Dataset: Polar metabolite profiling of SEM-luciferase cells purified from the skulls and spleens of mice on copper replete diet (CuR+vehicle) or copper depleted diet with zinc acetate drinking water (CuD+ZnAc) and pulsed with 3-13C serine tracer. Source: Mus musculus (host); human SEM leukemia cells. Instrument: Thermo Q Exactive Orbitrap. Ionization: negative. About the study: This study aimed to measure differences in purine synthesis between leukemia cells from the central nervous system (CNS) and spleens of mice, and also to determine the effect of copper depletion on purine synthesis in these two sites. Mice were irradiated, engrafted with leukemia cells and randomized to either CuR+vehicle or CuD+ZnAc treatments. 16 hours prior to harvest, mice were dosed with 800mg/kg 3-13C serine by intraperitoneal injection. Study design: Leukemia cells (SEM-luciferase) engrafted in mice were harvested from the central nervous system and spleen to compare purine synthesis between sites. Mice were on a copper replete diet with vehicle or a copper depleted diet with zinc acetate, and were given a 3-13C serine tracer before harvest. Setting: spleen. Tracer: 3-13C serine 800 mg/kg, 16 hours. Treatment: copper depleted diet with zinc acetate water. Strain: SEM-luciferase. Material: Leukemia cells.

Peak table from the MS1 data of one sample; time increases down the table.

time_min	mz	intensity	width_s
13.32	162.960	1.5e5	42
13.32	299.881	1.2e5	83
13.32	162.894	9.7e4	14
13.32	100.012	9.7e4	45
13.34	217.072	1.1e5	132
13.36	101.025	1.9e6	23
13.36	115.004	1.6e6	66
13.36	546.977	2.1e5	23
13.36	236.005	1.3e5	38
13.36	142.015	1.2e5	38
13.36	595.994	1.1e5	11
13.36	158.935	9.8e4	38
13.36	160.026	8.8e4	20
13.38	175.033	2.2e5	14
13.38	228.994	1.8e5	36
13.38	238.021	1.5e5	32
13.38	243.052	1.1e5	21
13.40	173.958	1.2e5	28
13.40	293.140	9.0e4	20
13.40	215.093	8.2e4	46
13.42	85.005	4.3e5	13
13.42	175.017	2.3e5	22
13.42	288.950	1.7e5	45
13.44	345.059	1.4e5	13
13.44	153.991	1.3e5	120
13.44	228.161	8.4e4	6
13.46	387.058	8.4e4	13
13.46	241.036	8.4e4	19
13.48	419.048	4.1e5	21
13.48	215.020	1.7e5	32
13.48	95.986	8.2e4	16
13.50	373.042	2.9e5	23
13.50	205.036	1.5e5	67
13.50	108.022	1.0e5	41
13.52	135.971	1.8e5	251
13.52	372.972	1.6e5	61
13.52	178.999	1.4e5	16
13.54	257.031	3.9e5	20
13.54	210.992	3.5e5	14
13.54	294.994	2.9e5	20
13.54	233.031	1.2e5	55
13.54	207.024	9.3e4	16
13.56	110.025	1.8e6	57
13.56	715.946	2.7e5	27
13.56	398.019	2.1e5	26
13.56	239.020	1.1e5	20
13.56	150.523	1.1e5	8
13.56	170.046	1.0e5	37
13.56	215.057	9.9e4	106
13.56	150.002	8.9e4	130
13.56	165.067	8.6e4	16
13.58	435.080	4.9e5	60
13.58	449.058	1.1e5	15
13.58	213.065	1.1e5	10
13.58	231.015	8.8e4	21
13.58	375.039	8.3e4	9
13.60	172.062	7.0e5	13
13.60	418.031	4.9e5	13
13.60	284.042	4.5e5	13
13.60	424.037	4.2e5	12
13.60	128.528	4.0e5	13
13.60	196.062	3.8e5	13
13.60	321.048	2.8e5	20
13.60	209.010	2.7e5	14
13.60	533.079	2.3e5	14
13.60	358.020	2.1e5	14
13.60	641.136	2.0e5	9
13.60	433.064	1.8e5	15
13.60	364.016	1.1e5	12
13.60	570.999	1.1e5	13
13.60	80.017	9.2e4	7
13.60	185.119	8.8e4	6
13.60	247.046	8.7e4	30
13.62	159.528	3.2e6	12
13.62	216.052	2.6e6	13
13.62	111.009	2.3e6	21
13.62	342.045	2.1e6	14
13.62	197.010	3.5e5	18
13.62	440.012	2.6e5	14
13.62	197.979	2.6e5	29
13.62	137.533	2.0e5	10
13.62	461.058	1.2e5	13
13.62	225.008	1.2e5	14
13.62	423.041	1.1e5	7
13.62	141.031	9.7e4	35
13.62	199.062	9.6e4	74
13.62	328.049	9.5e4	8
13.62	198.041	9.5e4	16
13.62	235.046	8.3e4	14
13.64	364.027	4.0e5	15
13.64	663.118	3.8e5	9
13.64	502.015	1.9e5	12
13.64	685.101	1.8e5	10
13.64	154.051	1.7e5	46
13.64	516.949	1.6e5	27
13.64	258.063	1.1e5	16
13.64	199.025	1.1e5	45
13.64	268.047	9.5e4	30
13.64	213.041	9.4e4	19
13.64	231.088	8.9e4	9
13.65	146.046	8.4e5	18
13.65	227.020	4.4e5	18
13.65	479.069	2.8e5	30
13.65	390.983	1.6e5	78
13.65	436.083	1.2e5	47
13.65	461.994	1.2e5	18
13.65	291.073	1.2e5	12
13.65	91.030	1.2e5	39
13.65	368.057	1.2e5	49
13.65	191.057	1.1e5	83
13.65	127.040	1.1e5	124
13.65	201.982	1.0e5	101
13.65	394.993	9.2e4	14
13.67	275.041	1.2e6	16
13.67	331.032	3.5e5	48
13.67	245.031	2.9e5	14
13.67	203.057	1.9e5	104
13.67	273.062	1.6e5	16
13.67	386.010	1.4e5	15
13.67	225.041	1.1e5	97
13.67	260.993	9.1e4	18
13.67	231.052	8.8e4	33
13.67	226.000	8.3e4	33
13.69	175.033	1.6e5	21
13.69	312.037	9.7e4	8
13.71	139.976	1.1e5	37
13.71	131.072	8.6e4	47
13.71	100.012	8.5e4	13
13.71	150.020	8.2e4	9
13.73	175.017	1.8e5	14
13.73	209.977	8.8e4	88
13.73	167.035	8.7e4	90
13.75	105.019	1.2e6	126
13.75	138.020	1.2e6	95
13.77	146.102	9.0e4	25
13.77	206.046	8.5e4	36
13.79	211.025	9.0e4	16
13.81	125.900	2.4e5	37
13.81	271.010	1.4e5	20
13.81	94.983	1.0e5	7
13.83	101.025	2.0e6	54
13.83	145.099	1.3e6	22
13.83	112.988	6.4e5	75
13.83	104.036	8.9e4	50
13.85	273.026	3.3e5	36
13.85	175.017	1.7e5	15
13.85	154.004	1.1e5	12
13.87	317.016	1.3e5	30
13.87	201.114	8.4e4	37
13.89	153.113	3.0e5	21
13.89	197.979	2.5e5	25
13.89	106.041	2.3e5	9
13.89	287.042	1.0e5	19
13.91	563.950	1.4e5	26
13.93	531.977	2.5e5	21
13.95	259.010	3.0e5	18
13.97	369.009	9.1e4	15
13.99	285.026	2.9e5	23
13.99	301.021	9.8e4	40
13.99	197.959	9.1e4	42
13.99	186.041	8.6e4	106
13.99	341.197	8.6e4	29
14.01	396.997	1.7e5	18
14.01	126.056	1.2e5	69
14.01	154.003	9.4e4	13
14.01	367.008	9.0e4	21
14.03	333.047	4.4e5	27
14.06	99.009	1.4e6	94
14.06	319.014	2.7e5	32
14.06	166.999	1.3e5	50
14.06	198.000	1.0e5	21
14.06	171.013	9.2e4	68
14.08	335.009	1.1e5	16
14.10	562.974	1.7e5	20
14.12	349.043	1.5e5	13
14.12	351.058	9.8e4	32
14.12	182.046	9.1e4	91
14.14	175.033	1.9e5	22
14.14	238.021	1.4e5	19
14.14	443.936	1.2e5	23
14.14	210.041	8.7e4	32
14.14	426.023	8.6e4	34
14.16	178.051	8.7e4	50
14.18	116.929	5.8e5	7
14.18	175.018	1.9e5	43
14.20	442.933	6.4e5	21
14.22	444.929	1.0e5	14
14.22	170.119	9.6e4	103
14.24	541.069	1.2e5	20
14.24	91.030	8.7e4	21
14.26	139.999	8.7e4	29
14.28	94.983	1.1e5	21
14.30	111.009	1.8e6	11
14.30	175.033	1.6e5	13
14.30	431.048	1.6e5	25
14.30	154.004	1.2e5	11
14.32	214.000	3.2e6	179
14.32	125.900	1.9e5	14
14.32	505.979	1.2e5	13
14.34	96.970	1.7e6	86
